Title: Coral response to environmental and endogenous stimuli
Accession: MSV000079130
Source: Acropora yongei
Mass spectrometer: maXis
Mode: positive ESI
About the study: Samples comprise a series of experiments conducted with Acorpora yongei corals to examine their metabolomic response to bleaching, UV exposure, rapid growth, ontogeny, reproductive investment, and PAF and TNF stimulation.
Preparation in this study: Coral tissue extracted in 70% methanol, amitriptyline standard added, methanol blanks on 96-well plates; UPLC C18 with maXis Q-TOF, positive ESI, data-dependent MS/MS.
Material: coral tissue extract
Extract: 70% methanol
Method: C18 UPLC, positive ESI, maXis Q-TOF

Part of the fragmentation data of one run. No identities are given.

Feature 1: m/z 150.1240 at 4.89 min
91.058 | 40; 93.066 | 33; 94.075 | 44; 106.067 | 38; 107.074 | 37; 119.071 | 35; 120.081 | 201; 121.092 | 51; 122.096 | 56; 134.096 | 391; 135.104 | 999; 136.106 | 92; 138.088 | 31; 147.030 | 38; 148.114 | 35

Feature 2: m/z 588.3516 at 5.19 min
120.970 | 123; 183.006 | 98; 184.073 | 999; 185.078 | 98; 186.084 | 114; 199.140 | 90; 213.113 | 125; 238.108 | 108; 245.071 | 98; 258.111 | 115; 287.122 | 119; 291.125 | 123; 323.136 | 92; 334.129 | 92; 349.091 | 108; 369.207 | 106; 372.296 | 96; 416.213 | 102; 416.867 | 98; 435.186 | 112; 435.278 | 100; 448.826 | 117; 457.247 | 92; 490.223 | 108; 504.305 | 106; 570.354 | 119; 586.257 | 96; 588.353 | 162

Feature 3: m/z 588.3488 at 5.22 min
107.963 | 77; 158.964 | 66; 169.092 | 79; 173.023 | 94; 179.115 | 75; 184.075 | 999; 201.045 | 70; 220.104 | 79; 225.101 | 68; 232.067 | 68; 235.099 | 79; 244.972 | 73; 257.121 | 87; 264.128 | 102; 313.119 | 70; 375.308 | 65; 399.319 | 76; 404.177 | 87; 407.843 | 66; 413.129 | 73; 423.242 | 68; 429.138 | 102; 461.248 | 95; 467.475 | 116; 469.081 | 92; 486.788 | 72; 526.173 | 79; 585.299 | 87

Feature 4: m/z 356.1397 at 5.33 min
96.018 | 160; 106.076 | 203; 120.024 | 156; 131.001 | 256; 141.030 | 158; 147.033 | 235; 148.026 | 145; 155.042 | 145; 156.010 | 149; 156.037 | 999; 158.997 | 250; 191.039 | 158; 191.150 | 149; 194.061 | 152; 194.095 | 230; 214.090 | 145; 219.015 | 228; 228.059 | 621; 237.065 | 504; 275.124 | 591; 293.053 | 501; 294.060 | 216; 302.983 | 169; 311.061 | 344; 313.149 | 181; 314.154 | 190; 321.047 | 196; 337.181 | 196

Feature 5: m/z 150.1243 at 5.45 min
91.056 | 35; 94.077 | 45; 102.051 | 35; 104.045 | 35; 105.059 | 32; 105.073 | 35; 106.065 | 66; 107.074 | 44; 108.017 | 36; 108.079 | 44; 117.045 | 34; 119.074 | 40; 120.081 | 298; 122.098 | 35; 134.097 | 658; 134.119 | 41; 135.105 | 999; 136.107 | 152; 150.128 | 173

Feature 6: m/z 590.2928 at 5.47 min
101.059 | 53; 119.086 | 62; 133.104 | 98; 149.098 | 109; 167.059 | 56; 167.139 | 55; 173.024 | 95; 175.146 | 121; 180.147 | 55; 184.073 | 215; 197.094 | 55; 210.150 | 55; 233.193 | 66; 260.051 | 78; 289.212 | 76; 331.262 | 285; 332.273 | 79; 337.227 | 60; 349.280 | 145; 350.274 | 83; 369.284 | 58; 375.294 | 86; 387.287 | 101; 388.291 | 84; 405.299 | 999; 406.301 | 243; 418.298 | 201; 511.791 | 54

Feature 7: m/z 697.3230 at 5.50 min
99.078 | 293; 116.091 | 228; 135.051 | 302; 140.959 | 242; 162.136 | 260; 184.081 | 232; 190.097 | 223; 221.120 | 204; 232.967 | 284; 239.088 | 279; 265.208 | 209; 288.928 | 214; 326.172 | 228; 331.061 | 232; 404.420 | 302; 420.804 | 214; 497.995 | 260; 510.265 | 251; 521.257 | 270; 523.194 | 237; 535.282 | 460; 549.860 | 223; 563.278 | 260; 571.879 | 214; 574.719 | 232; 596.010 | 386; 624.732 | 218; 695.333 | 999

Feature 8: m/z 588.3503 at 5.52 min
124.997 | 41; 143.072 | 37; 147.114 | 37; 149.129 | 36; 169.090 | 40; 179.147 | 38; 181.048 | 46; 184.073 | 999; 185.075 | 113; 186.084 | 77; 221.121 | 56; 228.064 | 66; 233.111 | 38; 235.160 | 38; 260.052 | 37; 323.873 | 42; 331.261 | 65; 335.100 | 37; 342.124 | 40; 349.228 | 37; 364.051 | 37; 404.309 | 48; 405.301 | 134; 406.302 | 40; 418.342 | 46; 423.299 | 42; 485.260 | 37; 570.368 | 49

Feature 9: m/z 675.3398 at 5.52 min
109.100 | 226; 115.077 | 185; 133.101 | 273; 135.115 | 333; 145.050 | 210; 146.104 | 191; 147.118 | 220; 149.095 | 284; 149.132 | 290; 159.119 | 368; 161.134 | 594; 163.060 | 676; 163.111 | 208; 163.147 | 356; 164.124 | 218; 171.117 | 212; 175.148 | 561; 199.154 | 255; 203.146 | 224; 231.174 | 191; 241.194 | 658; 242.197 | 265; 259.205 | 999; 260.210 | 364; 277.215 | 185; 351.253 | 835; 352.261 | 335; 479.051 | 177

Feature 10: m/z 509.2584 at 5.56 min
99.046 | 370; 131.096 | 248; 179.102 | 254; 185.043 | 269; 203.055 | 999; 207.096 | 254; 221.110 | 296; 233.117 | 269; 240.921 | 248; 249.192 | 328; 253.072 | 301; 257.182 | 248; 259.081 | 301; 294.675 | 275; 296.016 | 233; 314.142 | 259; 334.188 | 233; 347.091 | 254; 355.892 | 328; 358.898 | 259; 393.270 | 248; 403.454 | 264; 404.791 | 333; 419.338 | 338; 429.324 | 285; 435.274 | 317; 463.303 | 238; 489.322 | 259

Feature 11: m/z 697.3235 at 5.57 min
104.105 | 628; 267.122 | 717; 282.023 | 577; 286.048 | 589; 289.136 | 653; 298.132 | 602; 330.994 | 640; 395.820 | 551; 399.204 | 653; 403.842 | 756; 406.984 | 602; 443.954 | 794; 457.882 | 577; 459.054 | 794; 461.133 | 653; 465.846 | 602; 482.050 | 564; 509.270 | 564; 526.868 | 577; 529.342 | 884; 565.361 | 564; 569.272 | 577; 582.487 | 577; 628.387 | 551; 637.454 | 769; 640.211 | 628; 653.299 | 602; 695.288 | 999

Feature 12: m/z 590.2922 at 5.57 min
98.981 | 67; 104.105 | 408; 106.112 | 73; 138.061 | 71; 156.105 | 70; 171.110 | 81; 173.024 | 129; 184.075 | 999; 191.059 | 74; 242.045 | 111; 253.192 | 61; 281.168 | 64; 293.228 | 67; 303.094 | 67; 307.231 | 72; 327.203 | 65; 331.266 | 236; 368.188 | 62; 369.282 | 81; 390.713 | 63; 396.022 | 65; 405.302 | 167; 418.273 | 79; 485.275 | 117; 503.272 | 134; 515.076 | 83; 576.374 | 67; 588.367 | 176

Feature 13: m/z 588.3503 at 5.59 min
104.108 | 297; 107.970 | 61; 113.106 | 62; 173.026 | 81; 181.083 | 67; 184.074 | 999; 225.164 | 61; 258.121 | 74; 260.056 | 65; 276.082 | 73; 289.153 | 63; 291.048 | 96; 323.197 | 67; 331.268 | 209; 331.366 | 67; 337.122 | 62; 363.224 | 63; 371.218 | 68; 372.108 | 83; 387.289 | 65; 401.270 | 74; 405.067 | 74; 405.303 | 134; 486.280 | 73; 491.132 | 82; 551.268 | 82; 568.778 | 61; 572.286 | 78

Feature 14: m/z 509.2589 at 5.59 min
104.108 | 999; 123.039 | 477; 123.083 | 389; 132.105 | 451; 193.092 | 389; 219.143 | 416; 229.120 | 442; 261.151 | 584; 277.181 | 539; 293.170 | 752; 297.174 | 469; 318.176 | 389; 333.111 | 637; 336.191 | 433; 339.131 | 442; 350.186 | 495; 353.037 | 557; 356.388 | 389; 363.186 | 433; 389.191 | 424; 403.182 | 371; 404.790 | 398; 433.246 | 451; 447.230 | 469; 449.296 | 592; 506.278 | 424; 507.270 | 389; 507.333 | 442

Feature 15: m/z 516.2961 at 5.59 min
104.109 | 252; 107.084 | 120; 119.082 | 154; 126.138 | 143; 127.076 | 130; 155.042 | 154; 171.107 | 127; 184.074 | 999; 185.082 | 120; 195.136 | 114; 214.073 | 117; 254.158 | 127; 258.114 | 122; 263.097 | 125; 281.348 | 130; 303.146 | 143; 307.147 | 127; 327.094 | 130; 332.893 | 120; 341.154 | 138; 352.401 | 205; 355.896 | 127; 378.876 | 172; 381.274 | 166; 385.072 | 161; 392.240 | 117; 498.304 | 172; 501.208 | 117

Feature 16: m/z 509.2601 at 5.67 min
96.047 | 170; 98.971 | 134; 139.104 | 205; 165.072 | 140; 181.161 | 146; 183.108 | 137; 191.037 | 155; 209.073 | 178; 251.118 | 152; 252.157 | 241; 259.065 | 166; 275.041 | 149; 275.193 | 184; 277.146 | 149; 291.163 | 170; 307.185 | 146; 309.096 | 178; 330.910 | 128; 342.832 | 131; 349.166 | 137; 377.100 | 137; 395.807 | 140; 411.270 | 152; 446.281 | 164; 469.797 | 137; 505.208 | 140; 507.324 | 146; 509.265 | 999

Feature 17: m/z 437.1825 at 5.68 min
119.086 | 462; 157.108 | 688; 187.145 | 490; 191.004 | 471; 195.035 | 537; 195.981 | 490; 209.044 | 518; 214.043 | 462; 251.134 | 481; 263.121 | 537; 265.044 | 509; 267.160 | 443; 273.130 | 518; 280.901 | 462; 293.170 | 443; 297.026 | 481; 303.111 | 999; 305.211 | 698; 309.156 | 462; 323.029 | 632; 337.871 | 443; 340.925 | 500; 349.191 | 443; 356.910 | 613; 361.988 | 735; 369.693 | 603; 372.868 | 990; 435.299 | 500

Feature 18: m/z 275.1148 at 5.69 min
91.054 | 162; 97.027 | 153; 98.974 | 204; 100.990 | 162; 105.072 | 194; 112.989 | 153; 117.071 | 168; 119.017 | 239; 120.090 | 127; 124.025 | 103; 124.990 | 156; 128.022 | 142; 129.070 | 136; 131.001 | 999; 136.990 | 138; 147.030 | 458; 147.116 | 161; 149.013 | 550; 152.992 | 159; 156.036 | 639; 158.997 | 284; 166.081 | 223; 173.010 | 175; 179.075 | 175; 191.022 | 465; 201.007 | 107; 217.034 | 114; 233.032 | 133

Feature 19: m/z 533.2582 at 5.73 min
205.100 | 722; 224.937 | 799; 230.199 | 830; 235.135 | 784; 273.176 | 799; 275.120 | 815; 277.087 | 722; 279.089 | 753; 289.138 | 922; 295.919 | 753; 301.100 | 799; 305.144 | 707; 311.083 | 999; 312.854 | 799; 317.174 | 722; 331.199 | 845; 354.867 | 769; 366.889 | 830; 372.218 | 707; 382.151 | 753; 411.842 | 907; 413.808 | 769; 415.242 | 691; 415.887 | 799; 417.008 | 845; 430.395 | 707; 445.316 | 707; 475.307 | 876

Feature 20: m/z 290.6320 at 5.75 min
104.107 | 384; 105.113 | 252; 112.993 | 261; 117.068 | 214; 125.000 | 457; 131.073 | 202; 139.031 | 202; 157.103 | 233; 162.952 | 280; 165.010 | 189; 166.062 | 331; 167.067 | 217; 175.037 | 214; 181.000 | 227; 181.026 | 397; 184.077 | 999; 192.968 | 202; 195.102 | 199; 211.064 | 309; 233.080 | 205; 236.989 | 208; 240.103 | 870; 252.100 | 331; 254.120 | 227; 258.033 | 205; 259.093 | 217; 264.063 | 214; 272.154 | 227

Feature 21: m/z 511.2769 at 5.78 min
91.056 | 347; 93.071 | 321; 105.071 | 489; 117.071 | 353; 119.086 | 577; 131.086 | 495; 135.114 | 300; 145.103 | 321; 147.117 | 498; 159.078 | 457; 159.120 | 438; 161.132 | 277; 163.110 | 321; 163.148 | 362; 171.121 | 290; 173.133 | 536; 175.148 | 580; 197.134 | 343; 213.166 | 362; 215.146 | 397; 215.180 | 999; 216.186 | 529; 229.161 | 529; 229.198 | 381; 230.197 | 284; 239.176 | 668; 257.190 | 990; 351.258 | 296

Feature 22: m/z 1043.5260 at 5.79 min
141.092 | 46; 264.821 | 47; 284.327 | 46; 295.126 | 51; 300.108 | 32; 323.186 | 36; 348.151 | 32; 419.203 | 47; 482.254 | 48; 530.271 | 61; 530.344 | 37; 530.752 | 31; 532.960 | 34; 533.274 | 999; 534.277 | 274; 535.291 | 177; 535.513 | 34; 536.158 | 33; 536.300 | 91; 537.292 | 70; 541.309 | 43; 544.327 | 40; 589.181 | 59; 589.375 | 33; 722.549 | 59; 862.209 | 52; 914.678 | 46; 954.024 | 37

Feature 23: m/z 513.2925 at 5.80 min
104.108 | 461; 105.070 | 923; 107.086 | 756; 119.085 | 354; 121.102 | 475; 129.071 | 510; 131.084 | 479; 133.101 | 579; 145.099 | 732; 147.117 | 409; 159.118 | 669; 161.133 | 895; 171.115 | 395; 173.135 | 430; 175.149 | 798; 177.130 | 434; 183.103 | 409; 185.132 | 437; 187.145 | 749; 199.151 | 440; 215.176 | 354; 229.199 | 361; 231.212 | 354; 241.196 | 999; 259.208 | 937; 277.220 | 683; 333.238 | 479; 351.255 | 437

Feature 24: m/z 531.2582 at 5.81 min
121.102 | 116; 131.062 | 130; 133.104 | 106; 149.130 | 110; 153.061 | 116; 164.078 | 120; 173.127 | 106; 190.172 | 112; 195.103 | 110; 212.207 | 108; 222.161 | 108; 231.046 | 126; 242.205 | 118; 259.205 | 187; 267.128 | 108; 275.123 | 211; 276.128 | 999; 277.144 | 122; 277.217 | 126; 278.205 | 128; 303.274 | 112; 333.839 | 106; 334.245 | 124; 338.911 | 110; 351.257 | 168; 357.166 | 135; 394.169 | 110; 414.663 | 124

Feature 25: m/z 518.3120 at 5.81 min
104.108 | 243; 124.045 | 126; 125.000 | 115; 161.097 | 104; 181.990 | 115; 183.065 | 124; 184.075 | 999; 185.079 | 108; 185.104 | 122; 190.125 | 110; 195.060 | 104; 237.108 | 99; 250.148 | 130; 263.168 | 115; 272.926 | 102; 291.058 | 115; 296.944 | 108; 297.174 | 133; 300.925 | 110; 331.134 | 106; 349.050 | 108; 352.263 | 159; 361.213 | 124; 391.263 | 124; 394.051 | 102; 401.182 | 110; 402.239 | 130; 403.785 | 133

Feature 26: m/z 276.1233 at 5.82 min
91.058 | 223; 97.028 | 184; 98.976 | 375; 105.068 | 178; 111.022 | 186; 115.036 | 246; 117.069 | 170; 118.024 | 173; 126.023 | 173; 131.000 | 999; 132.004 | 260; 134.105 | 186; 143.000 | 236; 147.030 | 999; 149.013 | 425; 156.035 | 902; 157.034 | 194; 170.079 | 173; 170.958 | 181; 177.003 | 262; 185.009 | 291; 188.977 | 202; 191.021 | 322; 203.023 | 207; 204.036 | 173; 217.033 | 202; 227.020 | 299; 233.034 | 286

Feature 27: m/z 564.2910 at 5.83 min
104.106 | 430; 117.071 | 78; 135.116 | 104; 144.064 | 78; 146.983 | 156; 176.995 | 88; 185.129 | 75; 197.081 | 75; 199.123 | 80; 202.170 | 81; 216.156 | 96; 220.092 | 78; 269.096 | 75; 289.173 | 88; 295.163 | 96; 339.175 | 88; 350.215 | 84; 352.946 | 103; 359.257 | 132; 382.249 | 78; 411.823 | 91; 424.233 | 78; 500.281 | 87; 505.233 | 999; 506.232 | 416; 507.216 | 81; 519.288 | 77; 547.325 | 85

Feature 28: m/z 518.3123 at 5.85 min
104.084 | 76; 104.107 | 627; 105.103 | 78; 107.965 | 119; 125.000 | 106; 143.073 | 77; 154.972 | 65; 159.117 | 67; 184.074 | 999; 185.075 | 111; 199.036 | 70; 233.111 | 84; 240.099 | 99; 251.132 | 65; 253.156 | 82; 258.110 | 123; 263.158 | 65; 275.156 | 77; 276.131 | 72; 319.085 | 72; 319.181 | 69; 344.998 | 78; 390.173 | 71; 393.289 | 74; 405.174 | 69; 416.716 | 69; 457.233 | 113; 500.313 | 99

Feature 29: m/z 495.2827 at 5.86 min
95.086 | 111; 104.106 | 286; 107.047 | 122; 117.064 | 107; 118.967 | 94; 125.000 | 138; 133.100 | 98; 161.137 | 157; 163.068 | 98; 167.118 | 133; 171.057 | 100; 173.140 | 112; 184.074 | 999; 197.136 | 103; 259.123 | 94; 263.119 | 96; 290.162 | 125; 325.142 | 98; 335.224 | 105; 366.188 | 98; 373.264 | 101; 375.212 | 98; 385.142 | 96; 392.862 | 116; 417.235 | 138; 422.051 | 135; 476.328 | 96; 477.331 | 100

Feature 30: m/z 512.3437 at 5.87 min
104.107 | 999; 117.072 | 184; 127.038 | 184; 132.102 | 469; 133.100 | 189; 135.117 | 316; 145.102 | 162; 147.115 | 236; 149.095 | 404; 157.100 | 173; 161.135 | 343; 171.115 | 275; 175.148 | 255; 177.133 | 167; 178.111 | 206; 185.133 | 283; 187.151 | 173; 200.036 | 170; 203.181 | 173; 218.133 | 184; 231.173 | 176; 241.191 | 437; 251.178 | 178; 252.106 | 167; 252.146 | 264; 259.203 | 241; 294.107 | 173; 335.246 | 170
